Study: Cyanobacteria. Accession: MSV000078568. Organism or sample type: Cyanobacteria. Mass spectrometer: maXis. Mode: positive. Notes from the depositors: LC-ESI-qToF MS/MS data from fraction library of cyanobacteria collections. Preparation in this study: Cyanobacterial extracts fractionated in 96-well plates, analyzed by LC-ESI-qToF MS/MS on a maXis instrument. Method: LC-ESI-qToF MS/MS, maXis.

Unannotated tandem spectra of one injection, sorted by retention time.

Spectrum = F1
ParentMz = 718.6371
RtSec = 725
m/z, I
321.1682, 100.00
226.9550, 94.23
715.5287, 85.57
716.4310, 37.04
447.9095, 35.38
158.9629, 34.55
716.5347, 28.38
715.4298, 27.98
378.9097, 25.92
322.1678, 25.51
716.5830, 25.11
716.7950, 24.28
648.5680, 23.05
291.2010, 22.22
373.3249, 22.22
681.3984, 22.22
486.3977, 20.99
335.1773, 20.58
END

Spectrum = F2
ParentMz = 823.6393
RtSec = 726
m/z, I
539.3206, 100.00
226.9476, 47.91
526.3361, 46.84
158.9645, 44.75
525.3352, 44.21
540.3141, 37.36
821.6597, 34.73
404.2406, 31.57
821.5734, 29.99
257.1782, 29.47
523.3212, 29.47
157.0661, 28.43
552.3992, 25.78
446.8991, 25.27
660.3478, 25.27
127.0383, 24.73
403.2611, 24.20
313.1518, 23.69
END

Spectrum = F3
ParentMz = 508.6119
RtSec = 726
m/z, I
226.9483, 100.00
371.1588, 78.78
433.2547, 68.77
505.2254, 63.76
442.2968, 62.51
299.9183, 61.26
506.8052, 60.01
433.7228, 58.76
441.2882, 58.76
464.5470, 58.76
371.2047, 57.51
254.2859, 53.75
341.1921, 53.75
369.1108, 53.75
213.0702, 52.50
423.7610, 51.25
443.3435, 51.25
486.4168, 50.00
END

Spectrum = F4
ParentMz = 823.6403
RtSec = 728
m/z, I
821.5731, 100.00
525.3354, 88.76
539.3188, 78.13
226.9499, 70.86
540.3154, 56.94
727.5016, 54.98
263.2473, 51.65
150.1305, 46.36
311.9240, 39.07
819.6342, 38.40
391.1939, 37.08
243.0977, 36.41
373.1314, 36.41
401.9394, 35.77
482.2828, 35.77
621.8418, 35.77
379.9188, 35.10
472.3846, 35.10
END

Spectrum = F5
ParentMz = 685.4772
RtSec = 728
m/z, I
683.4327, 100.00
177.1714, 7.07
460.7549, 6.46
597.3293, 6.22
582.5031, 6.10
275.9386, 5.98
504.1146, 5.98
578.5096, 5.98
151.1298, 5.85
140.1380, 5.61
220.1093, 5.61
271.0850, 5.61
407.1660, 5.61
494.5747, 5.61
379.9149, 5.49
463.2867, 5.49
503.3019, 5.49
682.3853, 5.49
END

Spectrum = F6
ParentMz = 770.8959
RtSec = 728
m/z, I
226.9516, 100.00
498.9008, 26.49
566.8845, 24.84
430.9160, 19.67
108.0820, 17.19
767.5775, 15.53
158.9675, 15.11
702.8601, 14.28
509.8267, 12.42
171.1115, 11.80
229.1567, 10.56
182.9704, 10.35
123.1174, 9.94
635.9036, 9.94
243.9406, 9.73
707.5262, 9.73
152.1183, 9.52
222.1361, 9.31
END

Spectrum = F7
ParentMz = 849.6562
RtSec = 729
m/z, I
226.9518, 100.00
847.5737, 94.37
847.6224, 78.74
304.9806, 70.91
494.5744, 58.14
847.4974, 52.47
830.5807, 48.23
846.6161, 46.10
438.3062, 43.98
595.4260, 43.98
133.1061, 41.15
845.5754, 40.43
648.9100, 34.76
846.7410, 34.76
280.0829, 34.05
345.0110, 34.05
403.2658, 34.05
778.6697, 33.33
END

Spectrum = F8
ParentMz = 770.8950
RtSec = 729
m/z, I
226.9527, 100.00
313.2720, 67.97
362.9255, 49.80
634.8773, 38.23
635.8639, 33.59
494.5705, 30.88
430.9162, 27.03
469.9212, 25.49
243.2095, 23.55
566.9084, 22.01
497.3108, 21.62
347.1208, 21.24
766.6624, 20.85
632.9922, 20.46
217.1180, 20.08
365.2036, 20.08
129.8981, 19.69
499.3337, 19.69
END

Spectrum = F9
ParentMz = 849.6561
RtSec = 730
m/z, I
846.5817, 100.00
845.5744, 84.30
847.5892, 62.04
294.9400, 51.86
845.6597, 40.29
498.3195, 37.51
255.2309, 36.11
309.1263, 35.20
189.1393, 31.49
494.5681, 28.24
846.9926, 28.24
587.0359, 27.33
660.5269, 26.40
97.1024, 25.93
226.9557, 25.00
303.2285, 25.00
497.3074, 24.55
782.3872, 24.55
END

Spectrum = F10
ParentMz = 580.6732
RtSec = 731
m/z, I
536.5716, 100.00
492.5490, 32.64
537.5762, 22.79
282.3135, 20.95
578.6357, 18.90
578.5109, 18.27
254.2871, 14.99
577.5485, 13.34
554.7352, 12.32
289.1250, 11.50
537.6265, 11.50
311.9488, 10.47
158.9659, 10.27
354.3341, 10.27
313.2645, 10.06
578.3617, 10.06
162.0195, 9.65
226.9543, 9.65
END

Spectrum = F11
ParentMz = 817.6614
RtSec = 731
m/z, I
815.5116, 100.00
814.5515, 40.72
537.3027, 26.78
536.2692, 23.84
525.3361, 22.16
535.2627, 19.20
534.2685, 17.72
814.4804, 17.50
226.9494, 16.66
815.6567, 16.03
794.6791, 12.87
748.9149, 12.24
341.3028, 12.02
557.4848, 12.02
679.4949, 12.02
813.6539, 12.02
494.5637, 11.82
813.4896, 11.82
END

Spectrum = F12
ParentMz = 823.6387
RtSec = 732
m/z, I
821.5786, 100.00
539.3175, 20.17
525.3376, 15.75
526.3365, 14.65
537.3014, 13.54
337.2681, 11.19
282.2551, 10.22
540.3223, 9.39
821.4620, 8.70
403.2581, 8.15
315.1628, 7.19
487.4367, 7.19
313.2899, 6.91
342.3001, 6.91
351.2518, 6.77
819.6835, 6.63
125.0283, 6.35
362.9274, 6.35
END

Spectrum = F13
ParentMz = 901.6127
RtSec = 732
m/z, I
591.2664, 100.00
884.5461, 93.01
622.2819, 53.46
520.2546, 48.65
503.2431, 47.58
883.5415, 47.58
561.2488, 47.04
226.9541, 45.44
606.2993, 45.44
532.2405, 42.77
531.2382, 41.70
623.2921, 41.16
592.2657, 40.09
625.2693, 39.02
495.5632, 38.49
870.5214, 38.49
839.4999, 37.95
559.2344, 36.89
END

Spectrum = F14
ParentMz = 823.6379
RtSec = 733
m/z, I
821.7722, 100.00
539.4538, 21.70
159.0030, 17.26
227.0057, 15.03
525.4684, 13.07
540.4456, 12.94
821.9197, 12.15
537.4343, 8.76
503.5003, 8.10
339.3550, 7.32
526.4683, 7.32
319.2961, 7.19
369.3266, 7.06
261.1266, 6.79
822.1360, 6.79
492.4697, 6.14
494.6827, 6.01
661.6235, 6.01
END

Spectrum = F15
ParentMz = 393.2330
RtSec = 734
m/z, I
391.2964, 100.00
390.3656, 77.36
227.0090, 68.71
353.7349, 53.04
391.3783, 49.55
159.0181, 41.75
99.1069, 37.40
159.0005, 35.64
301.0467, 35.64
353.2560, 35.64
323.0486, 33.91
306.0392, 32.18
222.1694, 31.29
390.4196, 30.42
391.4675, 20.87
END

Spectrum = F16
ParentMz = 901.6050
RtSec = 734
m/z, I
883.7476, 100.00
227.0060, 99.57
591.3988, 56.62
623.4371, 55.46
823.7158, 53.13
851.7216, 44.14
824.7175, 42.18
499.0213, 37.49
561.3781, 37.09
884.7502, 36.73
624.4338, 35.16
567.0302, 32.80
508.7202, 28.91
853.7199, 28.51
622.4254, 27.73
503.3600, 26.56
592.3998, 26.16
839.0487, 25.38
END

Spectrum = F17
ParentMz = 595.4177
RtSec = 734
m/z, I
525.4193, 100.00
521.7332, 56.76
227.0097, 55.07
592.7560, 54.23
534.6528, 52.52
448.4224, 50.00
203.2314, 46.61
526.4207, 45.77
130.0193, 39.82
511.3492, 39.82
158.9980, 38.98
593.4661, 38.98
253.9321, 38.14
263.1532, 38.14
593.7907, 38.14
357.1564, 37.27
243.1750, 36.43
592.3783, 36.43
END

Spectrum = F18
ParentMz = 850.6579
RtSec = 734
m/z, I
846.7831, 100.00
847.7781, 52.53
227.0098, 48.38
848.7931, 48.38
847.7247, 31.32
244.0073, 28.57
847.6841, 27.64
664.8214, 27.18
837.7660, 26.72
499.4319, 24.42
771.8533, 24.42
127.0714, 23.96
614.0088, 23.50
508.7090, 23.04
809.6788, 23.04
848.8694, 23.04
217.1566, 22.57
241.1189, 22.57
END

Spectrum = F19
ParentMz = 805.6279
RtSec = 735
m/z, I
803.8070, 100.00
803.6669, 65.70
802.7457, 58.22
522.7287, 57.48
801.6708, 56.74
431.0106, 55.22
555.3489, 54.48
668.7046, 53.74
266.0238, 51.48
145.1390, 46.28
545.5609, 46.28
243.1960, 44.78
233.2484, 43.28
743.7178, 43.28
259.9760, 42.54
801.7291, 42.54
265.2063, 41.81
528.9976, 41.04
END

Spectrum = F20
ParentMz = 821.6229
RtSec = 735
m/z, I
525.4615, 100.00
819.8163, 99.07
227.0027, 88.94
537.4362, 86.23
818.8044, 78.89
817.7113, 71.54
819.7351, 67.87
817.8094, 62.38
246.1905, 58.70
563.4748, 55.03
787.2803, 55.03
538.4359, 51.36
165.1637, 48.61
531.5684, 47.68
819.6652, 47.68
155.1098, 46.79
208.1482, 45.86
319.2996, 45.86
END

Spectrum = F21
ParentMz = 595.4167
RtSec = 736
m/z, I
525.4091, 100.00
158.9987, 54.74
526.4151, 46.01
593.4775, 44.54
510.3898, 43.83
592.5151, 43.07
593.0452, 40.16
316.2666, 39.42
350.3065, 39.42
111.0702, 37.24
231.2015, 37.24
310.0723, 37.24
553.4817, 37.24
135.1544, 35.77
185.1744, 35.77
570.5208, 35.77
558.7004, 35.05
331.2576, 34.32
END

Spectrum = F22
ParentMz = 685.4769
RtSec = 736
m/z, I
683.5962, 100.00
683.7125, 24.53
665.6161, 7.73
683.7981, 6.86
682.6008, 6.00
494.6804, 5.92
681.6046, 5.60
682.0290, 5.52
683.0955, 5.44
682.7173, 5.37
END

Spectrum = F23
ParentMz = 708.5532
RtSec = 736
m/z, I
495.3844, 100.00
663.6122, 57.37
664.6155, 36.23
551.4608, 34.77
439.3082, 30.03
496.3908, 27.05
552.4644, 23.52
607.5340, 13.61
665.6232, 13.40
383.2317, 7.54
440.3103, 7.32
497.3947, 7.07
608.5438, 6.46
END

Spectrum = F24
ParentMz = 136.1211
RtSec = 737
m/z, I
121.1188, 100.00
120.1123, 19.92
107.0987, 19.51
122.1190, 16.78
106.0911, 11.54
93.0934, 11.12
END

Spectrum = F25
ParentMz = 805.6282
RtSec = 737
m/z, I
159.0021, 100.00
227.0091, 83.87
803.7949, 74.26
802.7898, 59.58
739.6925, 51.49
150.1648, 47.06
739.7845, 46.33
362.7775, 43.39
307.2934, 42.66
311.3041, 41.94
567.0242, 41.94
148.1481, 40.45
266.0436, 40.45
802.7432, 40.45
191.1168, 38.99
257.1926, 38.99
801.7466, 38.99
268.2422, 38.24
END

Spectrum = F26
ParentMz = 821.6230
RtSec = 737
m/z, I
525.4655, 100.00
537.4331, 76.71
164.1829, 68.93
526.4695, 42.92
685.5948, 39.72
319.2935, 36.99
818.7725, 33.80
686.6123, 32.87
817.7744, 31.50
692.6332, 31.04
162.1659, 30.57
150.1784, 29.67
817.7120, 29.22
821.6212, 27.85
298.3697, 27.40
819.6777, 26.48
159.0004, 26.02
819.7910, 25.57
END

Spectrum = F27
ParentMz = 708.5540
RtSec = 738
m/z, I
663.7771, 100.00
495.5081, 78.06
664.7822, 46.58
551.5971, 44.00
496.5124, 25.39
552.6003, 19.17
439.4168, 19.15
607.6845, 18.16
665.7811, 11.32
608.6910, 9.36
497.5153, 6.79
440.4240, 5.81
553.6027, 5.48
END

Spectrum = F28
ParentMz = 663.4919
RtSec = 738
m/z, I
495.5085, 100.00
439.4194, 74.36
383.3281, 34.80
496.5146, 31.12
607.6838, 30.57
440.4221, 24.91
384.3279, 20.14
661.6931, 19.05
551.5955, 18.13
497.5197, 17.58
227.0602, 14.10
363.1054, 13.73
600.7865, 11.91
608.6975, 11.53
520.8347, 11.17
144.1817, 10.80
376.4315, 10.07
661.8802, 9.71
END

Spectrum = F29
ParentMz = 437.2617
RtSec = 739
m/z, I
434.4993, 100.00
435.5019, 80.86
374.4070, 76.45
301.1244, 70.59
371.3472, 70.59
300.3202, 69.14
225.2635, 54.41
351.2809, 54.41
435.4314, 52.93
311.2686, 51.48
321.0138, 51.48
337.3006, 51.48
417.4735, 51.48
END

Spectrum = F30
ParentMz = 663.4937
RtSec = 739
m/z, I
495.5107, 100.00
439.4183, 48.81
551.5964, 28.24
383.3282, 24.47
440.4229, 24.47
607.6899, 20.69
496.5172, 20.42
552.6024, 12.86
227.0641, 11.74
497.5212, 11.74
660.7350, 11.19
295.0919, 9.65
609.6917, 9.09
628.7454, 8.53
436.4401, 7.69
440.8292, 7.41
661.8236, 7.41
457.0637, 7.13
END
